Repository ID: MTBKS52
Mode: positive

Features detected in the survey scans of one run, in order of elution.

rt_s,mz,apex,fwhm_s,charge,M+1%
914,512.531,2.0e1,4,-,-
914,595.621,1.8e1,4,-,-
914,113.518,1.7e1,8,-,-
914,102.509,1.5e1,9,-,-
914,689.680,9.1e0,4,-,-
914,630.600,2.8e1,5,-,-
914,595.605,2.2e1,5,-,-
914,506.481,2.2e1,6,-,-
914,603.580,1.9e1,5,-,-
914,480.452,1.8e1,7,-,-
914,674.656,1.6e1,3,-,-
914,928.243,1.3e1,4,-,-
914,401.295,1.2e1,5,-,-
914,258.922,9.1e0,3,-,-
915,576.555,3.4e1,15,-,-
915,631.604,2.2e1,7,-,-
915,621.626,2.1e1,7,-,-
915,686.662,1.5e1,5,-,-
915,136.028,1.2e1,4,-,-
915,592.584,3.2e1,4,-,-
915,646.643,2.4e1,6,-,-
915,504.455,1.4e1,3,-,-
916,552.565,4.7e1,3,-,-
916,165.994,3.7e1,5,-,-
916,338.342,2.5e1,4,-,-
916,546.514,2.5e1,10,-,-
916,623.632,2.2e1,5,-,-
916,601.568,1.6e1,5,-,-
916,391.291,1.5e1,4,-,-
916,519.480,1.2e1,4,-,-
916,138.985,3.1e1,7,-,-
916,549.518,2.2e1,4,-,-
916,528.558,1.8e1,6,-,-
916,597.614,1.2e1,5,-,-
917,101.510,4.6e1,36,-,-
917,453.796,3.0e1,13,-,-
917,618.611,3.0e1,4,-,-
917,604.597,2.9e1,8,-,-
917,498.511,2.5e1,4,-,-
917,567.575,2.4e1,14,-,-
917,111.279,1.3e1,6,-,-
917,590.570,3.3e1,3,-,-
917,494.824,2.0e1,11,-,-
917,672.663,1.9e1,4,-,-
917,451.802,9.1e0,5,-,-
918,101.013,4.2e1,12,-,-
918,244.893,2.5e1,8,-,-
918,595.303,2.0e1,5,-,-
918,651.665,1.3e1,5,-,-
918,489.371,1.1e1,5,-,-
918,456.473,9.1e0,7,-,-
918,141.960,3.6e1,5,-,-
918,536.527,3.4e1,8,-,-
918,638.672,2.3e1,4,-,-
918,156.995,1.8e1,7,-,-
918,703.700,9.1e0,5,-,-
918,183.969,9.1e0,4,-,-
918,489.354,9.1e0,5,-,-
919,223.996,4.9e1,17,-,-
919,541.217,2.8e1,5,-,-
919,593.598,2.4e1,6,-,-
919,670.642,2.1e1,5,-,-
919,523.515,1.8e1,5,-,-
919,478.443,1.4e1,3,-,-
919,688.691,1.4e1,6,-,-
919,504.466,1.0e1,4,-,-
919,508.495,2.8e1,2,-,-
919,508.284,1.5e1,12,-,-
919,591.569,1.4e1,3,-,-
919,511.530,1.2e1,5,-,-
919,653.709,1.0e1,4,-,-
919,484.398,1.0e1,3,-,-
920,622.643,3.6e1,6,-,-
920,674.665,2.4e1,5,-,-
920,589.575,1.5e1,6,-,-
920,543.212,1.3e1,3,-,-
920,566.574,4.4e1,12,-,-
920,620.628,3.9e1,6,-,-
920,101.013,3.4e1,22,-,-
920,652.662,2.8e1,4,-,-
920,286.916,2.4e1,8,-,-
920,579.582,2.4e1,10,-,-
920,551.542,2.3e1,9,-,-
920,338.349,2.3e1,3,-,-
920,537.522,2.2e1,4,-,-
920,470.480,1.9e1,7,-,-
920,136.028,1.2e1,3,-,-
920,201.988,1.1e1,6,-,-
920,495.476,1.0e1,4,-,-
920,730.748,9.1e0,5,-,-
921,548.530,4.2e1,7,1,51
921,534.515,3.6e1,3,-,-
921,114.019,3.0e1,17,-,-
921,715.207,2.1e1,14,-,-
921,561.532,2.1e1,12,-,-
921,182.199,1.9e1,7,-,-
921,131.536,1.1e1,4,-,-
921,490.441,1.0e1,5,-,-
921,145.963,4.6e1,6,-,-
921,668.630,1.8e1,7,-,-
921,484.496,1.6e1,6,-,-
921,631.613,1.6e1,5,-,-
922,522.513,4.1e1,7,-,-
922,574.543,3.3e1,14,-,-
922,520.489,2.9e1,4,-,-
922,581.593,2.3e1,8,-,-
922,584.619,1.6e1,5,-,-
922,556.480,1.3e1,6,-,-
922,124.968,1.0e1,7,-,-
922,608.616,4.3e1,10,-,-
922,540.565,3.1e1,4,-,-
922,662.662,3.0e1,12,-,-
922,676.683,2.9e1,2,-,-
922,494.477,2.8e1,10,-,-
922,532.493,2.5e1,5,-,-
922,619.606,2.5e1,5,-,-
922,555.572,2.1e1,5,-,-
922,702.706,1.7e1,4,-,-
922,527.558,1.7e1,7,-,-
922,518.483,1.6e1,8,-,-
922,137.971,1.4e1,10,-,-
922,207.026,1.0e1,6,-,-
923,602.572,3.5e1,10,1,63
923,582.612,2.7e1,4,-,-
923,541.551,2.5e1,6,-,-
923,110.024,2.5e1,5,-,-
923,660.663,2.4e1,6,-,-
923,658.644,2.3e1,9,-,-
923,586.547,2.2e1,4,-,-
923,651.681,2.0e1,5,-,-
923,501.397,1.4e1,4,-,-
923,302.912,1.4e1,9,-,-
923,507.485,1.2e1,5,-,-
923,648.653,3.7e1,9,-,-
923,610.632,3.2e1,9,-,-
923,664.681,2.6e1,11,-,-
923,678.692,2.4e1,5,-,-
923,117.965,2.4e1,14,-,-
923,577.570,2.2e1,4,-,-
923,617.596,2.0e1,4,-,-
923,113.971,1.9e1,6,-,-
924,588.566,4.1e1,9,-,-
924,526.541,3.0e1,7,-,-
924,558.509,2.5e1,5,-,-
924,609.619,2.3e1,7,-,-
924,520.501,2.2e1,4,-,-
924,659.641,2.1e1,5,-,-
924,927.246,1.3e1,5,-,-
924,562.540,4.4e1,9,-,-
924,636.648,4.1e1,6,1,51
924,138.983,2.8e1,11,-,-
924,537.528,2.4e1,3,-,-
924,575.542,2.1e1,7,-,-
924,556.580,1.9e1,5,-,-
924,698.660,1.5e1,7,-,-
924,113.521,1.4e1,12,-,-
925,186.985,5.2e1,18,-,-
925,568.572,4.1e1,6,-,-
925,572.519,2.3e1,4,-,-
925,313.277,4.7e1,4,-,-
925,690.696,2.1e1,9,-,-
925,167.994,2.0e1,12,-,-
925,147.962,1.0e1,7,-,-
925,112.976,1.0e1,4,-,-
926,550.539,4.9e1,3,-,-
926,554.576,4.7e1,6,-,-
926,578.571,4.4e1,5,-,-
926,625.656,2.6e1,5,-,-
926,600.577,2.3e1,6,-,-
926,656.625,2.1e1,4,-,-
926,611.639,1.8e1,7,-,-
926,408.373,9.1e0,4,-,-
926,622.632,4.1e1,4,-,-
926,582.599,3.4e1,5,-,-
926,676.672,2.2e1,5,-,-
926,651.672,1.9e1,4,-,-
926,125.977,1.2e1,5,-,-
927,534.510,3.6e1,9,-,-
927,532.504,2.4e1,2,-,-
927,658.617,2.1e1,5,-,-
927,663.670,2.0e1,3,-,-
927,528.547,1.6e1,5,-,-
927,548.534,4.2e1,6,1,53
927,596.610,3.6e1,4,-,-
927,522.508,3.5e1,9,-,-
927,632.629,3.2e1,5,-,-
927,560.530,2.9e1,5,-,-
927,508.502,2.8e1,5,-,-
927,675.661,2.2e1,4,-,-
927,156.997,1.8e1,7,-,-
927,928.252,1.3e1,4,-,-
928,514.542,2.2e1,3,-,-
928,623.638,2.2e1,6,-,-
928,617.584,2.2e1,8,-,-
928,628.600,1.6e1,6,-,-
928,528.560,1.6e1,5,-,-
928,746.772,1.0e1,4,-,-
928,284.919,3.3e1,5,-,-
928,652.687,2.6e1,5,-,-
928,708.725,1.6e1,5,-,-
